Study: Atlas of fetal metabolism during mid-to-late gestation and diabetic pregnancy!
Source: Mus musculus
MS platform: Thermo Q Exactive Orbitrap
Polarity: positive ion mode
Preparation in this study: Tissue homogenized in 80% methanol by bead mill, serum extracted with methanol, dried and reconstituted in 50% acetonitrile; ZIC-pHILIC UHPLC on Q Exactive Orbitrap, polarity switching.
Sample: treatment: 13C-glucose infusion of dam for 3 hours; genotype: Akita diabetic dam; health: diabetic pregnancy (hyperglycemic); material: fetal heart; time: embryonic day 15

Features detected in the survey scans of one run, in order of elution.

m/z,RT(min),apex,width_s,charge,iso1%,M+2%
204.133,4.69,1.1e5,29,-,-,-
132.113,4.69,5.2e4,39,-,-,-
413.374,4.69,4.8e4,52,1,32,-
205.121,4.69,4.6e4,32,-,-,-
204.136,4.69,4.6e4,23,-,-,-
85.028,4.69,4.3e4,16,-,-,-
132.093,4.69,3.8e4,48,-,-,-
122.069,4.69,3.2e4,26,-,-,-
204.108,4.69,2.6e4,26,-,-,-
136.076,4.69,2.1e4,45,-,-,-
204.154,4.74,1.6e5,29,-,-,-
132.097,4.74,1.5e5,32,-,-,-
132.084,4.74,1.5e5,16,-,-,-
132.107,4.74,1.5e5,39,-,-,-
186.113,4.74,1.2e5,32,1,15,-
241.080,4.74,1.1e5,29,1,14,-
370.234,4.74,9.6e4,48,-,-,-
204.132,4.74,7.0e4,32,-,-,-
132.081,4.74,6.1e4,16,-,-,-
132.109,4.74,5.3e4,42,-,-,-
350.192,4.74,4.8e4,29,-,-,-
204.143,4.74,3.9e4,25,-,-,-
202.119,4.74,3.5e4,32,-,-,-
514.313,4.74,3.5e4,35,-,-,-
204.082,4.74,3.2e4,19,-,-,-
259.104,4.74,2.4e4,22,-,-,-
257.054,4.74,2.4e4,22,-,-,-
184.061,4.74,2.3e4,54,-,-,-
322.161,4.74,2.0e4,22,-,-,-
133.134,4.74,1.7e4,16,-,-,-
253.129,4.74,1.6e4,33,-,-,-
296.259,4.74,1.2e4,42,-,-,-
204.094,4.79,9.0e4,22,-,-,-
133.099,4.79,7.8e4,48,-,-,-
747.272,4.79,7.0e4,41,1,57,-
204.164,4.79,3.8e4,32,-,-,-
107.967,4.79,3.7e4,25,-,-,-
204.105,4.79,3.6e4,32,-,-,-
198.088,4.79,3.4e4,29,-,-,-
222.108,4.79,3.3e4,29,-,-,-
118.189,4.79,3.2e4,29,-,-,-
349.179,4.79,2.7e4,19,-,-,-
204.139,4.79,2.7e4,29,-,-,-
210.079,4.79,2.6e4,42,-,-,-
530.142,4.79,2.0e4,25,-,-,-
137.029,4.79,1.9e4,35,-,-,-
248.192,4.79,1.8e4,22,-,-,-
152.071,4.79,1.8e4,32,-,-,-
186.088,4.79,1.7e4,39,-,-,-
302.207,4.79,1.4e4,32,-,-,-
279.101,4.79,1.4e4,58,-,-,-
130.050,4.85,1.4e5,41,1,9,-
132.061,4.85,1.4e5,26,-,-,-
118.120,4.85,1.1e5,42,-,-,-
118.104,4.85,8.7e4,22,-,-,-
118.092,4.85,8.5e4,25,-,-,-
204.045,4.85,6.0e4,35,-,-,-
319.055,4.85,5.4e4,25,-,-,-
190.083,4.85,5.0e4,22,-,-,-
161.092,4.85,3.5e4,32,-,-,-
627.116,4.85,1.6e4,29,-,-,-
79.023,4.85,1.3e4,16,-,-,-
132.120,4.90,1.4e5,25,1,13,-
119.084,4.90,1.4e5,19,-,-,-
400.183,4.90,1.3e5,25,1,14,-
165.087,4.90,1.2e5,32,-,-,-
676.210,4.90,1.2e5,38,1,52,15
286.097,4.90,7.2e4,22,-,-,-
127.073,4.90,4.7e4,29,-,-,-
334.093,4.90,4.5e4,35,-,-,-
262.129,4.90,3.8e4,29,-,-,-
413.142,4.90,2.6e4,19,-,-,-
371.237,4.90,1.9e4,39,-,-,-
394.189,4.90,1.7e4,129,-,-,-
187.069,4.90,1.4e4,25,-,-,-
252.180,4.90,1.4e4,25,-,-,-
249.196,4.90,1.2e4,55,-,-,-
137.133,4.90,1.1e4,42,-,-,-
312.111,4.95,1.3e5,32,1,18,-
118.078,4.95,1.0e5,29,-,-,-
118.051,4.95,8.9e4,13,-,-,-
150.064,4.95,5.7e4,25,-,-,-
502.158,4.95,3.8e4,29,-,-,-
128.071,4.95,2.4e4,38,-,-,-
159.077,4.95,2.3e4,35,-,-,-
439.194,4.95,2.2e4,22,-,-,-
415.211,4.95,1.8e4,135,-,-,-
248.105,4.95,1.8e4,25,-,-,-
480.176,4.95,1.5e4,16,-,-,-
228.036,4.95,1.4e4,16,-,-,-
270.085,4.95,1.4e4,19,-,-,-
304.248,4.95,1.1e4,48,-,-,-
118.054,5.01,1.3e5,13,-,-,-
118.069,5.01,8.3e4,38,-,-,-
418.139,5.01,8.2e4,22,-,-,-
151.058,5.01,7.9e4,25,-,-,-
118.094,5.01,7.0e4,32,-,-,-
392.149,5.01,5.0e4,35,-,-,-
118.105,5.01,4.3e4,22,-,-,-
151.055,5.01,4.0e4,25,-,-,-
172.041,5.01,3.7e4,19,-,-,-
194.023,5.01,3.6e4,25,-,-,-
102.056,5.01,3.4e4,54,-,-,-
184.064,5.01,2.9e4,25,-,-,-
535.243,5.01,2.5e4,35,-,-,-
559.151,5.01,2.2e4,19,-,-,-
332.097,5.01,2.1e4,29,-,-,-
405.199,5.01,1.9e4,48,-,-,-
328.205,5.01,1.9e4,22,-,-,-
196.081,5.01,1.8e4,168,-,-,-
167.045,5.01,1.7e4,29,-,-,-
228.171,5.01,1.6e4,25,-,-,-
193.095,5.06,1.3e5,94,-,-,-
150.078,5.06,1.1e5,25,-,-,-
176.128,5.06,9.3e4,35,-,-,-
150.054,5.06,8.6e4,19,-,-,-
150.107,5.06,7.6e4,19,-,-,-
118.076,5.06,5.8e4,29,-,-,-
765.228,5.06,5.3e4,22,1,51,-
154.072,5.06,3.9e4,29,-,-,-
150.033,5.06,2.7e4,16,-,-,-
191.103,5.06,2.6e4,32,-,-,-
211.069,5.06,2.6e4,29,-,-,-
212.116,5.06,2.5e4,38,-,-,-
272.126,5.06,2.4e4,22,-,-,-
388.190,5.06,2.3e4,19,-,-,-
134.102,5.06,2.1e4,29,-,-,-
282.222,5.06,1.6e4,58,-,-,-
95.061,5.06,1.4e4,74,-,-,-
325.144,5.06,1.4e4,45,-,-,-
184.134,5.06,1.4e4,45,-,-,-
239.149,5.06,1.4e4,48,-,-,-
293.153,5.11,1.5e5,26,-,-,-
243.053,5.11,1.4e5,22,1,11,-
192.160,5.11,1.4e5,12,-,-,-
187.108,5.11,1.3e5,32,-,-,-
150.009,5.11,9.5e4,12,-,-,-
372.152,5.11,9.2e4,35,1,23,-
116.108,5.11,8.6e4,26,-,-,-
445.165,5.11,8.2e4,164,1,19,-
212.013,5.11,7.5e4,12,-,-,-
144.081,5.11,6.3e4,26,-,-,-
249.061,5.11,4.5e4,19,-,-,-
146.165,5.11,4.3e4,48,-,-,-
118.066,5.11,3.8e4,32,-,-,-
170.060,5.11,3.1e4,22,-,-,-
140.034,5.11,2.9e4,39,-,-,-
286.159,5.11,2.9e4,42,-,-,-
150.083,5.11,2.8e4,19,-,-,-
416.028,5.11,2.6e4,55,-,-,-
434.039,5.11,2.5e4,151,-,-,-
341.136,5.11,2.0e4,16,-,-,-
495.160,5.11,1.9e4,13,-,-,-
248.113,5.11,1.8e4,58,-,-,-
98.097,5.11,1.6e4,19,-,-,-
155.045,5.11,1.5e4,32,-,-,-
424.186,5.11,1.3e4,35,-,-,-
409.187,5.16,1.6e5,19,1,18,-
122.082,5.16,1.6e5,193,-,-,-
118.099,5.16,1.4e5,16,-,-,-
146.060,5.16,1.2e5,29,-,-,-
150.037,5.16,9.7e4,25,-,-,-
119.017,5.16,7.0e4,25,-,-,-
118.104,5.16,6.7e4,19,-,-,-
136.043,5.16,5.4e4,25,-,-,-
141.030,5.16,4.6e4,32,-,-,-
173.129,5.16,4.5e4,29,-,-,-
159.092,5.16,4.0e4,32,-,-,-
375.203,5.16,3.9e4,22,-,-,-
820.267,5.16,3.8e4,19,-,-,-
106.050,5.16,3.8e4,25,-,-,-
170.043,5.16,2.1e4,19,-,-,-
197.059,5.16,1.8e4,29,-,-,-
134.123,5.16,1.8e4,22,-,-,-
192.024,5.16,1.6e4,12,-,-,-
198.113,5.16,1.4e4,19,-,-,-
354.148,5.16,1.3e4,13,-,-,-
230.158,5.21,8.3e4,29,-,-,-
217.118,5.21,8.1e4,32,-,-,-
227.064,5.21,3.9e4,22,-,-,-
308.161,5.21,3.5e4,19,-,-,-
206.095,5.21,3.5e4,22,-,-,-
274.176,5.21,2.3e4,106,-,-,-
238.129,5.21,2.1e4,42,-,-,-
174.128,5.21,1.5e4,38,-,-,-
236.113,5.21,1.4e4,32,-,-,-
180.102,5.21,1.3e4,23,-,-,-
132.066,5.27,8.1e4,32,-,-,-
180.045,5.27,1.4e4,32,-,-,-
205.082,5.33,1.2e5,29,-,-,-
213.123,5.33,1.0e5,83,-,-,-
487.179,5.33,7.3e4,20,-,-,-
212.053,5.33,4.5e4,45,-,-,-
266.075,5.33,4.4e4,32,-,-,-
310.150,5.33,3.6e4,26,-,-,-
367.151,5.33,3.4e4,35,-,-,-
227.114,5.33,2.5e4,38,-,-,-
191.055,5.33,2.3e4,19,-,-,-
199.064,5.33,2.2e4,19,-,-,-
455.181,5.38,1.3e5,26,1,19,-
